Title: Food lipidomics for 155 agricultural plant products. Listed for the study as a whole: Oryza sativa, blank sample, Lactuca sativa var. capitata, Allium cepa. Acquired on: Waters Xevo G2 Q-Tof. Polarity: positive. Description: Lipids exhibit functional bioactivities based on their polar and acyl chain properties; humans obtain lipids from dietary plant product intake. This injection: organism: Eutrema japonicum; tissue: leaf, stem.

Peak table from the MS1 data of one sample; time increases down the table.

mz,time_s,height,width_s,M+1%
671.460,770,4.2e2,2,-
139.123,770,3.5e2,2,-
689.489,770,6.9e2,4,-
715.505,770,4.4e2,5,-
151.123,771,3.9e2,2,-
125.108,771,3.0e2,4,-
711.479,772,5.9e2,4,-
149.018,772,4.3e2,2,-
391.280,772,4.2e2,3,-
713.500,772,2.9e2,2,-
715.517,773,5.0e2,1,-
671.474,773,3.1e2,1,-
129.101,773,3.3e2,3,-
689.498,774,4.6e2,4,-
392.288,774,3.1e2,1,-
573.492,774,4.6e2,2,-
207.152,774,2.9e2,2,-
690.490,774,4.0e2,3,-
207.161,775,2.8e2,3,-
128.108,775,4.3e2,1,-
114.090,775,3.3e2,1,-
778.533,775,5.8e2,2,59
716.528,776,2.9e2,3,-
188.959,777,1.0e3,10,-
170.125,777,3.6e2,1,-
147.932,777,1.0e3,20,-
190.956,777,8.2e2,8,-
188.956,777,6.0e2,2,-
170.133,777,3.4e2,3,-
139.119,778,6.7e2,1,-
710.474,779,6.5e2,5,66
169.136,779,3.2e2,3,-
151.123,780,5.5e2,1,-
241.203,780,2.8e2,2,-
188.956,780,6.3e2,3,-
147.935,781,6.4e2,2,-
169.131,781,3.4e2,3,-
183.149,781,3.9e2,1,-
714.514,782,3.3e2,1,-
186.036,782,5.4e2,1,-
190.958,783,9.0e2,5,-
170.130,783,6.4e2,7,-
171.144,783,5.8e2,3,-
139.045,784,5.3e2,2,-
186.047,785,4.7e2,4,-
688.471,785,3.0e2,1,-
711.459,785,4.3e2,2,-
710.468,785,4.4e2,3,-
171.148,786,5.7e2,7,-
169.131,786,3.1e2,1,-
144.983,786,4.0e2,4,-
129.102,786,3.0e2,2,-
688.495,786,4.6e2,2,-
207.152,788,3.0e2,2,-
714.515,788,2.9e2,1,-
186.041,788,5.5e2,2,-
190.956,788,7.2e2,6,-
170.129,788,4.8e2,4,-
688.490,788,3.7e2,2,-
144.980,789,8.9e2,1,-
170.124,789,5.1e2,2,-
188.956,789,9.5e2,4,-
129.100,789,3.7e2,2,-
712.485,791,3.4e2,2,-
196.998,791,4.3e2,2,-
147.929,791,8.0e2,5,-
688.484,792,3.0e2,3,-
188.952,792,4.3e2,2,-
188.957,793,6.6e2,2,-
149.929,794,9.9e2,8,-
197.005,796,3.2e2,2,-
170.128,796,5.7e2,4,-
188.956,797,7.5e2,1,-
171.148,797,5.1e2,4,-
391.285,797,4.4e2,2,-
186.043,798,2.8e2,2,-
196.999,799,6.5e2,4,-
113.069,800,3.1e2,3,-
149.929,800,7.8e2,2,-
182.982,800,2.8e2,5,-
145.987,801,3.2e2,2,-
688.494,801,3.8e2,3,-
170.128,801,5.3e2,6,-
190.956,801,9.2e2,5,-
188.956,802,7.5e2,4,-
171.146,802,5.7e2,2,-
146.974,803,4.7e2,2,-
190.959,804,9.2e2,3,-
149.933,804,6.3e2,3,-
128.103,804,2.9e2,2,-
171.147,806,6.9e2,4,-
146.979,807,9.3e2,13,-
169.132,808,4.5e2,3,-
170.120,808,4.3e2,2,-
171.151,809,3.2e2,3,-
196.998,809,4.5e2,4,-
171.143,810,7.3e2,2,-
196.995,811,5.4e2,2,-
190.957,812,7.2e2,7,-
146.982,812,5.4e2,4,-
190.954,813,5.6e2,3,-
103.953,813,3.0e2,2,-
196.997,815,4.0e2,2,-
129.098,815,3.1e2,2,-
170.123,816,3.1e2,2,-
170.131,816,2.9e2,2,-
146.979,816,6.3e2,8,-
147.927,816,6.3e2,3,-
188.958,816,7.6e2,9,-
190.953,817,5.5e2,3,-
139.121,817,3.5e2,1,-
183.129,818,3.5e2,3,-
188.957,819,1.1e3,2,-
170.129,819,8.4e2,3,20
146.979,819,7.0e2,8,-
149.929,819,7.2e2,5,-
171.148,820,7.8e2,7,-
170.134,821,3.0e2,1,-
111.091,821,3.2e2,2,-
188.958,822,7.1e2,2,-
149.925,823,7.3e2,2,-
155.976,823,3.0e2,1,-
149.933,823,8.1e2,3,-
197.001,823,3.5e2,5,-
188.955,824,1.0e3,2,-
170.128,824,6.0e2,7,-
149.929,824,6.4e2,1,-
129.108,827,3.4e2,2,-
149.927,828,9.8e2,2,-
122.069,828,4.7e2,2,-
188.958,829,7.5e2,6,-
196.998,829,6.1e2,4,-
149.930,829,6.8e2,1,-
146.981,830,7.5e2,7,-
190.958,830,7.1e2,5,-
196.999,831,5.1e2,2,-
190.952,831,1.2e3,1,-
170.126,831,3.0e2,4,-
141.060,833,3.2e2,1,-
146.984,833,3.8e2,1,-
149.930,833,9.8e2,4,-
182.983,833,3.0e2,2,-
105.955,833,2.8e2,1,-
188.957,834,7.0e2,7,-
197.002,834,3.5e2,5,-
171.148,836,8.1e2,12,-
190.959,837,8.0e2,3,21
215.021,837,2.9e2,1,-
190.954,837,5.7e2,3,-
147.930,838,1.2e3,4,-
144.982,838,1.1e3,13,-
146.979,839,6.7e2,6,-
188.961,839,6.5e2,6,-
149.931,841,7.9e2,13,-
190.959,841,7.9e2,11,-
207.153,842,3.2e2,2,-
182.985,842,3.1e2,2,-
188.958,842,7.3e2,4,-
149.934,843,5.8e2,3,-
188.955,847,7.0e2,2,-
171.151,847,4.6e2,2,-
149.929,848,6.5e2,4,-
155.973,848,5.5e2,2,-
170.128,848,4.7e2,3,-
207.157,849,3.1e2,1,-
129.104,849,2.9e2,2,-
196.997,849,2.8e2,2,-
215.022,850,3.3e2,3,-
146.979,851,4.8e2,4,-
147.933,853,7.4e2,8,-
171.152,854,5.5e2,2,-
144.988,854,5.4e2,4,-
197.004,855,3.6e2,2,-
146.985,855,5.6e2,2,-
199.174,855,7.1e2,2,-
144.980,856,6.1e2,3,-
170.131,856,5.3e2,11,-
197.000,857,5.2e2,2,-
139.124,857,4.2e2,2,-
169.137,858,3.7e2,2,-
215.023,860,3.4e2,2,-
167.109,861,5.1e2,2,-
155.974,862,2.9e2,2,-
149.027,864,3.3e2,4,-
146.981,865,7.7e2,2,-
170.126,867,5.9e2,2,-
149.935,867,5.3e2,3,-
197.003,868,4.2e2,5,-
155.970,869,3.8e2,1,-
